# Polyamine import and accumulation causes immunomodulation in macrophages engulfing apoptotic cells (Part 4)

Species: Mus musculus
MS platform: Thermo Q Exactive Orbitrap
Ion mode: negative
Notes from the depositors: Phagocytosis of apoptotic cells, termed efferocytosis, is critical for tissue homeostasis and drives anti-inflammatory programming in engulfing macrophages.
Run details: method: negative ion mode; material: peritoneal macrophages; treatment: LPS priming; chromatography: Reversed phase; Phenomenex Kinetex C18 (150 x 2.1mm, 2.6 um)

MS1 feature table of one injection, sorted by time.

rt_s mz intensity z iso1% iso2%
41 190.954 2.7e4 - - -
41 864.943 2.7e4 - - -
41 656.996 1.5e5 - - -
41 614.949 1.2e5 - - -
41 302.968 1.2e5 - - -
41 792.971 1.1e5 - - -
41 806.987 1.0e5 - - -
41 384.971 1.0e5 - - -
41 874.974 9.4e4 - - -
41 128.979 9.1e4 - - -
41 218.949 9.1e4 - - -
41 300.953 8.0e4 - - -
41 739.000 7.6e4 - - -
41 346.974 7.5e4 - - -
41 360.989 7.1e4 - - -
41 600.970 6.9e4 - - -
41 114.988 6.9e4 - - -
41 577.009 6.6e4 - - -
41 100.984 6.4e4 - - -
41 109.985 6.3e4 - - -
41 238.993 6.3e4 - - -
41 345.983 6.2e4 - - -
41 436.964 5.8e4 - - -
41 204.970 5.8e4 - - -
41 450.979 5.7e4 - - -
41 442.991 5.4e4 - - -
41 354.961 5.4e4 - - -
41 666.942 5.3e4 - - -
41 614.986 5.1e4 - - -
41 108.005 4.8e4 - - -
41 553.011 4.8e4 - - -
41 562.994 4.7e4 - - -
41 591.024 4.6e4 - - -
41 532.982 4.6e4 - - -
41 196.983 4.5e4 - - -
41 898.934 4.4e4 - - -
41 504.951 4.4e4 - - -
41 748.944 4.0e4 - - -
41 224.978 4.0e4 - - -
41 264.970 3.8e4 - - -
